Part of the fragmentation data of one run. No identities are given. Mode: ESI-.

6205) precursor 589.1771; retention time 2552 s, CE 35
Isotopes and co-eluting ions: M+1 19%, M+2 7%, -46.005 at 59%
# ++++, 70-100%
432.317 / 301.092
# +++, 30-70%
433.253 / 414.185 / 571.300 / 431.171 / 413.254
# ++, 10-30%
545.286 / 173.103 / 415.361 / 449.209 / 193.062 / 251.264 / 457.341 / 450.067 / 473.304 / 389.203
# +, 0-10%
543.459

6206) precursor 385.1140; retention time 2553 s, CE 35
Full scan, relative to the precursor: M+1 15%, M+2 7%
# ++++, 70-100%
267.070
# +, 0-10%
249.171

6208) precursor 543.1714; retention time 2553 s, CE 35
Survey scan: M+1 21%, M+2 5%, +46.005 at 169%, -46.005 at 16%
# ++++, 70-100%
235.047
# ++, 10-30%
397.174 / 379.209 / 191.097
# +, 0-10%
176.103 / 217.057

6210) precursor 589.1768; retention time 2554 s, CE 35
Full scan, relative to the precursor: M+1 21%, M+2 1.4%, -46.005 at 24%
# ++++, 70-100%
432.214
# +++, 30-70%
414.279 / 433.181 / 301.163 / 431.194
# ++, 10-30%
413.188 / 415.227 / 173.111 / 571.262 / 545.283 / 389.153 / 450.325
# +, 0-10%
174.037 / 449.230 / 305.367 / 451.366 / 371.183 / 553.210

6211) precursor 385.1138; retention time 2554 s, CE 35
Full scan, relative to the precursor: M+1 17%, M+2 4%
# ++++, 70-100%
267.103
# +, 0-10%
249.107

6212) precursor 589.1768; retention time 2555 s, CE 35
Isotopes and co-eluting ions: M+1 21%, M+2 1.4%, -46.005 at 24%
# ++++, 70-100%
573.362 / 547.402
# +++, 30-70%
531.343 / 415.135 / 545.956 / 555.387
# ++, 10-30%
175.074 / 511.412 / 433.218 / 173.175 / 560.212 / 337.084 / 572.392 / 507.226 / 544.712 / 301.263 / 192.819 / 503.511

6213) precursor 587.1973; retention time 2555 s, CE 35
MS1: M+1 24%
# ++++, 70-100%
431.199
# +++, 30-70%
413.280
# ++, 10-30%
449.327 / 173.034
# +, 0-10%
569.389

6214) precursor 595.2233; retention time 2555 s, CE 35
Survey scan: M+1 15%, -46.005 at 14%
# ++++, 70-100%
419.362 / 576.431
# +++, 30-70%
577.508 / 551.572
# ++, 10-30%
433.238 / 418.313 / 413.321 / 550.674 / 549.009 / 535.674 / 430.994 / 448.287 / 534.852 / 463.210 / 545.887
# +, 0-10%
534.242 / 348.326 / 343.357

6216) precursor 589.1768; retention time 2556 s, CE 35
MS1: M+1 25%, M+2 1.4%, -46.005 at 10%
# ++++, 70-100%
432.190
# +++, 30-70%
414.173 / 301.043 / 433.283 / 431.183
# ++, 10-30%
415.279 / 413.170 / 450.255 / 545.323 / 172.942 / 571.367 / 389.289
# +, 0-10%
449.430 / 451.359 / 544.702 / 174.092 / 371.297 / 251.225

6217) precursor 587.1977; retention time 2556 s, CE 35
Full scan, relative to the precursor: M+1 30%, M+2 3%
# ++++, 70-100%
431.180
# +++, 30-70%
413.169
# ++, 10-30%
449.305
# +, 0-10%
172.994

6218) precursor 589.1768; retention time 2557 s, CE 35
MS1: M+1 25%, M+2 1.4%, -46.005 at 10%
# ++++, 70-100%
433.167 / 301.130 / 415.207
# +++, 30-70%
571.392 / 545.326 / 389.202 / 432.149
# ++, 10-30%
431.443 / 451.406 / 413.149 / 572.355 / 302.096 / 434.182 / 414.077 / 173.014 / 251.127 / 546.148 / 389.855

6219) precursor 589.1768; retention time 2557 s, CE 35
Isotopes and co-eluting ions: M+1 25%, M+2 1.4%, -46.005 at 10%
# ++++, 70-100%
573.358
# +++, 30-70%
415.263 / 572.224 / 546.213 / 434.153
# ++, 10-30%
531.353 / 433.315 / 301.192 / 507.264 / 193.009 / 302.095 / 545.029 / 473.297 / 547.360 / 337.105 / 485.373 / 251.133 / 252.183

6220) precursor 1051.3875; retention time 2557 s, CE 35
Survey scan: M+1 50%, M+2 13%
# ++++, 70-100%
1033.469
# +++, 30-70%
875.668
# ++, 10-30%
431.328 / 963.593 / 965.242 / 527.187 / 779.420 / 1019.159 / 647.524
# +, 0-10%
621.212 / 563.345 / 1016.684 / 888.626

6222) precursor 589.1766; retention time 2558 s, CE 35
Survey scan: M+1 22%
# ++++, 70-100%
301.142 / 433.267
# +++, 30-70%
415.249 / 571.242
# ++, 10-30%
389.161 / 545.241 / 546.282 / 432.210 / 572.288 / 413.295 / 434.096 / 302.118 / 559.300 / 451.219 / 414.153 / 173.064 / 251.181 / 257.233

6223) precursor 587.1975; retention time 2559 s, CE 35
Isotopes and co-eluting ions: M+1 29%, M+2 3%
# ++++, 70-100%
431.247
# +++, 30-70%
413.171
# ++, 10-30%
449.284
# +, 0-10%
172.994 / 569.322 / 196.946 / 347.307

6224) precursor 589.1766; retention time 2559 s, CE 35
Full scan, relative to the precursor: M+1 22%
# ++++, 70-100%
573.346 / 531.261
# +++, 30-70%
546.308 / 301.006 / 415.226 / 433.357 / 547.428 / 572.146 / 434.290
# ++, 10-30%
473.307 / 302.170 / 511.269 / 545.321 / 337.045 / 416.231 / 533.362 / 239.225 / 504.843

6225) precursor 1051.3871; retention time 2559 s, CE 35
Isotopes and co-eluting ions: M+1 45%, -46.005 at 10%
# ++++, 70-100%
875.828
# +++, 30-70%
1005.880 / 713.404 / 563.158 / 1033.692 / 361.344 / 662.232
# ++, 10-30%
633.607 / 487.173 / 774.245 / 569.637 / 556.419

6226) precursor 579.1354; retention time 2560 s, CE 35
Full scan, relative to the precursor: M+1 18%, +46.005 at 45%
# ++++, 70-100%
285.103 / 447.153
# ++, 10-30%
327.091
# +, 0-10%
284.056 / 448.346 / 561.286 / 286.062 / 459.148 / 357.215 / 309.196

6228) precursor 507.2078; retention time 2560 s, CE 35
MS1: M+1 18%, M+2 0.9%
# ++++, 70-100%
461.214

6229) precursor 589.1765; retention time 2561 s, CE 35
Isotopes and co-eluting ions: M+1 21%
# ++++, 70-100%
301.143 / 433.233
# +++, 30-70%
415.217 / 432.181 / 571.367
# ++, 10-30%
545.270 / 389.135 / 450.249 / 451.305 / 302.183 / 434.211 / 431.275 / 414.061 / 572.242 / 546.372 / 371.190 / 416.228 / 283.036

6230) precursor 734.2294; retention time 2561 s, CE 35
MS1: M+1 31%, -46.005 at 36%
# ++++, 70-100%
690.304 / 716.337 / 689.374
# +++, 30-70%
607.306 / 564.056 / 715.690 / 673.038 / 565.324
# ++, 10-30%
558.340 / 613.558 / 609.371 / 321.340 / 612.956 / 269.138 / 463.281 / 464.188 / 644.353 / 294.247

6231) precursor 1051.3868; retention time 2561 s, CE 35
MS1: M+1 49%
# ++++, 70-100%
875.616
# +++, 30-70%
741.504
# ++, 10-30%
673.501 / 753.426 / 422.209 / 965.421 / 1033.025 / 1006.626
# +, 0-10%
952.793

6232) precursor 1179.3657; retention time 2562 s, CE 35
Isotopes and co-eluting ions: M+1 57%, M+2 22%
# ++++, 70-100%
855.219 / 982.534 / 489.215
# +++, 30-70%
713.576 / 1107.369 / 1145.313 / 1160.523 / 512.295 / 549.604 / 751.625 / 1014.854
# ++, 10-30%
1136.559

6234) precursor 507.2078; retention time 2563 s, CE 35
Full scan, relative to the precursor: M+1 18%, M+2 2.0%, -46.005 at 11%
# ++++, 70-100%
461.251

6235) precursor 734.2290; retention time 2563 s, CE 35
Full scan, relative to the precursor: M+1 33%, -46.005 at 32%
# ++++, 70-100%
613.239 / 715.663
# +++, 30-70%
690.349 / 689.565 / 564.367 / 606.374 / 716.366 / 563.610 / 688.250 / 571.331
# ++, 10-30%
269.219 / 607.510 / 565.292 / 545.596 / 635.321 / 572.316 / 270.267 / 481.340

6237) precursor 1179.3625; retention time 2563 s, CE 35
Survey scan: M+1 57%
# ++++, 70-100%
1138.710
# +++, 30-70%
946.728 / 950.420 / 1153.001 / 565.185 / 1003.754
# ++, 10-30%
1135.734 / 1099.815 / 1149.502 / 929.897 / 1092.484 / 592.692 / 616.846 / 841.681 / 908.299 / 572.226
# +, 0-10%
772.779 / 1143.574

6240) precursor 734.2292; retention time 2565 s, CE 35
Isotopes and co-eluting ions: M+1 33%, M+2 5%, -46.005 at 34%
# ++++, 70-100%
571.013 / 715.392 / 606.395 / 565.212
# +++, 30-70%
564.482 / 572.149 / 563.727 / 546.190 / 716.192 / 690.525 / 613.259 / 609.199 / 557.415 / 270.279 / 269.303 / 622.284 / 688.388 / 618.299

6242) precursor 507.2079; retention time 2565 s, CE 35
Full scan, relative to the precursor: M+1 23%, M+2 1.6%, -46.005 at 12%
# ++++, 70-100%
461.229

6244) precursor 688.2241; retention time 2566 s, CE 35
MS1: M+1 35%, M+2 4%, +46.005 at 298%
# ++++, 70-100%
563.233 / 269.127
# +++, 30-70%
556.351
# ++, 10-30%
545.307 / 605.241
# +, 0-10%
443.276 / 311.112 / 431.248

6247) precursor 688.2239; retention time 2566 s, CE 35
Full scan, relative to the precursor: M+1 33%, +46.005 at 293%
# ++++, 70-100%
563.220 / 269.124
# +++, 30-70%
556.336
# ++, 10-30%
545.314 / 605.335
# +, 0-10%
443.257 / 311.112 / 538.301

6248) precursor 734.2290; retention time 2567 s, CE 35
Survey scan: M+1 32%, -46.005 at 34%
# ++++, 70-100%
717.468
# +++, 30-70%
601.247 / 559.295 / 691.386 / 614.437 / 673.499 / 579.356 / 716.730 / 689.120
# ++, 10-30%
448.464 / 563.442 / 608.170 / 539.469 / 573.271 / 415.329 / 630.345 / 554.609 / 399.943

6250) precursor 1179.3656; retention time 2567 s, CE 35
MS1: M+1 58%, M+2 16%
# ++++, 70-100%
913.355 / 1135.462
# +++, 30-70%
1134.538 / 1097.043 / 1092.531 / 917.155 / 1074.022 / 1053.716 / 841.628 / 1160.000
# ++, 10-30%
1018.271 / 819.591

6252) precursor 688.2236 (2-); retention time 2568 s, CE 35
# ++++, 70-100%
563.309
# +++, 30-70%
269.100 / 556.284
# ++, 10-30%
545.239 / 605.298
# +, 0-10%
443.327 / 311.191 / 431.196 / 538.374

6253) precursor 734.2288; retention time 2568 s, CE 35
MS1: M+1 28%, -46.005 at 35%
# ++++, 70-100%
691.455
# +++, 30-70%
671.208 / 717.599 / 690.648 / 607.786 / 559.419 / 673.818
# ++, 10-30%
573.355 / 716.451 / 368.073 / 485.365 / 489.473 / 306.149 / 712.973 / 393.408 / 515.339 / 566.192 / 555.568

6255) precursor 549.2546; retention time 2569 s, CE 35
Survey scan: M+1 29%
# ++++, 70-100%
505.315 / 373.239 / 531.450
# +++, 30-70%
259.121 / 487.405
# ++, 10-30%
355.302 / 306.995 / 493.406 / 446.192 / 463.388 / 489.549 / 399.253 / 403.205
# +, 0-10%
423.384 / 175.081 / 445.124 / 534.046 / 413.054

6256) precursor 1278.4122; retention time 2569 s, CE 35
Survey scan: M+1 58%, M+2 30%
# ++++, 70-100%
1048.417

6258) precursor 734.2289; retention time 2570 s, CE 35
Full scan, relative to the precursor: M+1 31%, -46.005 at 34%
# ++++, 70-100%
565.333 / 559.343 / 463.990
# +++, 30-70%
564.549 / 717.329 / 675.093 / 691.300 / 591.197 / 649.059 / 519.293 / 645.383 / 573.212 / 540.308 / 615.197 / 607.360 / 537.467 / 566.120 / 712.833

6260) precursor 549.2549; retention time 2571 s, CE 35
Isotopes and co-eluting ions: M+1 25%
# ++++, 70-100%
373.318 / 531.489
# +++, 30-70%
487.401 / 505.398
# ++, 10-30%
387.303 / 517.430 / 529.791 / 489.111 / 401.198
# +, 0-10%
513.372 / 313.174 / 203.201 / 354.986 / 176.904 / 333.146 / 375.251 / 532.574 / 469.442

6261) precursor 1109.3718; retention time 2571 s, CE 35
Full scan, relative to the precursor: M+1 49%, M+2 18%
# ++++, 70-100%
855.908 / 1087.730 / 752.494
# +++, 30-70%
928.775 / 959.390 / 722.870 / 1073.513 / 916.235 / 933.449
# ++, 10-30%
502.884 / 957.091 / 615.434

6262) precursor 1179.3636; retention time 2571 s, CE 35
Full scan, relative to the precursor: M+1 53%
# ++++, 70-100%
502.965
# +++, 30-70%
1003.626 / 1090.150 / 1087.350 / 1161.534
# ++, 10-30%
685.742 / 810.807 / 487.307 / 695.457 / 447.124 / 1103.490 / 1136.600

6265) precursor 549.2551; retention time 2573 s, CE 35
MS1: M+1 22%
# ++++, 70-100%
373.282 / 531.310
# +++, 30-70%
489.317 / 519.287 / 487.360 / 429.247 / 469.266
# ++, 10-30%
507.300 / 341.270 / 431.457 / 503.154 / 186.971 / 505.416 / 488.149 / 369.298 / 386.787 / 387.441 / 331.214

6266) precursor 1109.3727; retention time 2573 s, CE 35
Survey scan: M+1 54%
# ++++, 70-100%
1065.675
# +++, 30-70%
768.584 / 860.772
# ++, 10-30%
933.898 / 635.510 / 1029.066 / 639.426 / 980.399 / 753.478 / 785.522 / 1090.047
# +, 0-10%
668.203

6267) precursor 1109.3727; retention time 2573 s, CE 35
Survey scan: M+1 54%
# ++++, 70-100%
1032.460
# +++, 30-70%
1065.568 / 583.281 / 934.637 / 1085.885 / 859.167 / 1016.456 / 525.433
# ++, 10-30%
894.724 / 699.412 / 698.328 / 953.354 / 640.136

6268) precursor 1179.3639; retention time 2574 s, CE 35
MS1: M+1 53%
# ++++, 70-100%
1159.053
# +++, 30-70%
1118.062 / 985.739
# ++, 10-30%
824.239 / 922.223 / 694.760 / 1004.516 / 1162.147

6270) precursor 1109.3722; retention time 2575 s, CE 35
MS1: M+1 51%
# ++++, 70-100%
933.286
# +++, 30-70%
589.242

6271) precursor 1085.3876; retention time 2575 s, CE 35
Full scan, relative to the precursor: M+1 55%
# ++++, 70-100%
565.188 / 1066.882 / 1049.356 / 990.402
# +++, 30-70%
907.646 / 1055.816 / 753.112 / 666.439
# ++, 10-30%
610.489 / 1041.589 / 689.230 / 775.274 / 1051.401 / 905.121 / 618.071 / 1054.247
# +, 0-10%
777.428

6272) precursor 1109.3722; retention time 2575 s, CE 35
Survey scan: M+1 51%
# ++++, 70-100%
923.566 / 1066.063 / 1092.484 / 554.206
# +++, 30-70%
990.732 / 960.031 / 522.058 / 492.431
# ++, 10-30%
889.271 / 919.245

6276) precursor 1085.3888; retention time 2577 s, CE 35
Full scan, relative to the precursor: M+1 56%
# ++++, 70-100%
1067.260
# +++, 30-70%
1052.986 / 994.240
# ++, 10-30%
1049.105 / 775.257 / 1041.677 / 992.282 / 689.221
# +, 0-10%
900.778 / 595.109 / 903.760 / 463.681

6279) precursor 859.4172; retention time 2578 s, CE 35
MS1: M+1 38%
# ++++, 70-100%
841.484
# +++, 30-70%
683.496
# ++, 10-30%
840.427 / 521.414
# +, 0-10%
679.472 / 665.544 / 823.522 / 778.943 / 682.471 / 359.378 / 797.465 / 681.563

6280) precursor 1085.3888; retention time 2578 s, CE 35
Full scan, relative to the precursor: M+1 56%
# ++++, 70-100%
917.421
# +++, 30-70%
708.732
# ++, 10-30%
1064.620 / 554.516 / 775.806 / 963.637 / 776.615 / 568.087 / 770.105 / 693.962 / 893.502 / 1054.313 / 1050.304 / 752.358 / 658.749
# +, 0-10%
982.206 / 549.552 / 951.381

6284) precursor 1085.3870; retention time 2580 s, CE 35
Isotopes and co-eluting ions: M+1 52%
# ++++, 70-100%
1049.253
# +++, 30-70%
1067.142 / 913.413 / 400.349 / 1067.915 / 781.288 / 769.496
# ++, 10-30%
953.198 / 493.773 / 909.455 / 396.380 / 755.282 / 1041.958
# +, 0-10%
814.932

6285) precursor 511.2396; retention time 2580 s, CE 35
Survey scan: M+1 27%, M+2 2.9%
# ++++, 70-100%
465.381
# ++, 10-30%
493.250 / 464.320 / 451.363 / 335.339 / 174.974 / 226.946
# +, 0-10%
431.430 / 467.468 / 349.307 / 474.997 / 213.052 / 393.359 / 202.150 / 430.795 / 466.475

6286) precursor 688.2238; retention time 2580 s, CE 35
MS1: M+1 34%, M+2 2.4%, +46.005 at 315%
# ++++, 70-100%
563.246 / 269.037
# +++, 30-70%
564.207 / 556.302
# ++, 10-30%
270.070 / 557.302 / 545.189 / 605.234
# +, 0-10%
443.182 / 606.232 / 311.087 / 546.288

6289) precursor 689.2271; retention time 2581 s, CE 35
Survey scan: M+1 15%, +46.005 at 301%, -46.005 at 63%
# ++++, 70-100%
563.266 / 269.068
# +++, 30-70%
556.315 / 564.254
# ++, 10-30%
270.167 / 545.231 / 557.409 / 605.187
# +, 0-10%
443.183 / 311.063 / 606.310 / 546.363

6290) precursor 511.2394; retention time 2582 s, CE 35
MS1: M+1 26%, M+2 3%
# ++++, 70-100%
465.279
# ++, 10-30%
335.189 / 451.261 / 493.310
# +, 0-10%
349.282 / 431.258 / 464.415 / 475.254 / 467.194 / 213.062

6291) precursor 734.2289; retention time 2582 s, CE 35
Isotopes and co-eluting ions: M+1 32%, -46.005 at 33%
# ++++, 70-100%
560.367
# +++, 30-70%
718.302
# ++, 10-30%
615.196 / 608.984 / 692.209
# +, 0-10%
675.634 / 649.209 / 567.386 / 621.429 / 337.185 / 591.275 / 464.280 / 530.200 / 306.225 / 717.133 / 572.938 / 548.446 / 534.751

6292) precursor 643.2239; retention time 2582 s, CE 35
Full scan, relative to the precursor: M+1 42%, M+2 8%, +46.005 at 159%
# ++++, 70-100%
466.418
# +++, 30-70%
467.372
# ++, 10-30%
625.390 / 465.457 / 624.567 / 373.234 / 481.362 / 555.383 / 463.431
# +, 0-10%
448.417 / 498.304 / 499.376 / 583.323 / 540.429 / 511.398 / 545.278 / 379.823 / 539.590

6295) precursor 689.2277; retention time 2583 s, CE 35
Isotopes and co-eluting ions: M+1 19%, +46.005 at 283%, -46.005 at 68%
# ++++, 70-100%
563.247 / 269.052
# +++, 30-70%
564.325 / 556.268
# ++, 10-30%
545.171 / 557.294 / 270.134 / 605.228
# +, 0-10%
443.208 / 546.244 / 606.397 / 311.105 / 444.240

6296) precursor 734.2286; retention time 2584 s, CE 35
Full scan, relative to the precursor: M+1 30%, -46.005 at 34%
# ++++, 70-100%
560.456
# ++, 10-30%
615.330 / 607.799 / 559.814 / 717.376 / 692.398 / 567.326
# +, 0-10%
718.309 / 565.228 / 465.276 / 337.146 / 566.318 / 462.318 / 608.829 / 293.236 / 674.408 / 719.515 / 614.361

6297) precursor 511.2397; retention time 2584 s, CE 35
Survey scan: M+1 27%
# ++++, 70-100%
465.339
# ++, 10-30%
493.411 / 349.235 / 451.271 / 335.188
# +, 0-10%
227.085 / 213.011 / 464.190 / 492.601 / 466.253 / 475.302 / 175.010 / 431.307

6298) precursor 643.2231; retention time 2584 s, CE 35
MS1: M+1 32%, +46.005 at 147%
# ++++, 70-100%
466.364
# ++, 10-30%
624.361 / 625.349 / 465.362 / 467.396
# +, 0-10%
555.401 / 497.846 / 582.427 / 580.393 / 373.018 / 447.353 / 511.535 / 583.411 / 481.366

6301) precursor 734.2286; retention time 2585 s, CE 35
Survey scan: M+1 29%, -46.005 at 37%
# ++++, 70-100%
560.369
# ++, 10-30%
718.574 / 566.247 / 615.369 / 608.365 / 337.277 / 691.326 / 270.140 / 717.371 / 692.454
# +, 0-10%
464.305 / 271.146 / 565.363 / 648.571 / 620.449 / 607.718 / 398.285 / 293.364

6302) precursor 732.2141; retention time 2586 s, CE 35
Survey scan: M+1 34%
# ++++, 70-100%
605.233 / 563.242
# +++, 30-70%
269.086 / 545.224
# ++, 10-30%
462.242
# +, 0-10%
714.209

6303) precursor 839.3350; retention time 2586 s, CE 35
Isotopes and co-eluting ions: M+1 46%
# ++++, 70-100%
807.439
# +++, 30-70%
779.394
# ++, 10-30%
747.434 / 821.314 / 789.352

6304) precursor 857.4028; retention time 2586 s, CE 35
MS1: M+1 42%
# ++++, 70-100%
839.434
# +++, 30-70%
681.371
# ++, 10-30%
700.385 / 519.322 / 682.288
# +, 0-10%
821.386 / 838.264 / 701.455 / 357.326 / 797.351 / 663.611 / 592.427 / 699.254 / 683.409 / 796.153

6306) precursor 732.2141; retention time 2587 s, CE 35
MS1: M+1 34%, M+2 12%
# ++++, 70-100%
605.332 / 563.300
# +++, 30-70%
269.068 / 545.218
# ++, 10-30%
462.253

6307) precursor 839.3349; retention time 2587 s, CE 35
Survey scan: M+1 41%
# ++++, 70-100%
807.394
# +++, 30-70%
779.441
# ++, 10-30%
747.448 / 821.416
# +, 0-10%
789.401

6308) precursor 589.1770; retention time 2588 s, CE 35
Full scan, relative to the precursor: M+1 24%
# ++++, 70-100%
571.309 / 301.106
# +++, 30-70%
427.314 / 545.423 / 413.427 / 417.273 / 543.338 / 370.921
# ++, 10-30%
433.512 / 399.311 / 515.454 / 540.483 / 395.092 / 402.054 / 393.150 / 285.216 / 512.943 / 414.221

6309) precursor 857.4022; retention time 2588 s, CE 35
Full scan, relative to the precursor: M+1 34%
# ++++, 70-100%
839.412
# +++, 30-70%
681.464
# ++, 10-30%
519.338 / 700.315 / 682.383
# +, 0-10%
838.359 / 592.382 / 821.462 / 357.380 / 701.394 / 797.375 / 683.227 / 699.378 / 695.404 / 795.460 / 827.412 / 663.602 / 679.542

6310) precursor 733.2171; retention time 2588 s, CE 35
# ++++, 70-100%
606.335 / 563.255 / 564.310 / 605.218 / 269.074
# +++, 30-70%
270.072
# ++, 10-30%
545.223 / 546.221 / 462.233 / 463.274
# +, 0-10%
715.400

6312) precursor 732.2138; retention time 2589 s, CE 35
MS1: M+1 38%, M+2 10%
# ++++, 70-100%
563.260 / 605.215
# +++, 30-70%
269.140 / 545.222
# ++, 10-30%
462.321
# +, 0-10%
714.124

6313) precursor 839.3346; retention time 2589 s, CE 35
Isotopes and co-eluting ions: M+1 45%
# ++++, 70-100%
807.377
# +++, 30-70%
779.372
# ++, 10-30%
747.426 / 821.288
# +, 0-10%
789.442

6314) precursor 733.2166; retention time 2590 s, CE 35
# ++++, 70-100%
563.252 / 605.262 / 269.096 / 606.255 / 564.261
# +++, 30-70%
545.264
# ++, 10-30%
546.235 / 270.062 / 462.247 / 463.335
# +, 0-10%
714.218

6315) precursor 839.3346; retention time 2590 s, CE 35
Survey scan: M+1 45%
# ++++, 70-100%
807.414
# +++, 30-70%
779.323 / 808.448
# ++, 10-30%
780.401 / 747.420 / 821.311
# +, 0-10%
748.442 / 789.434 / 822.288 / 790.503

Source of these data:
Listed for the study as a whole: Petroselinum crispum, blank sample
Acquired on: LTQ-FT (Thermo Fisher Scientific)
Sample: treatment: cultivation shelf grown; cultivar: Paramount; organism: Petroselinum crispum; tissue: shoot
Study: LC-MS analysis of parsley
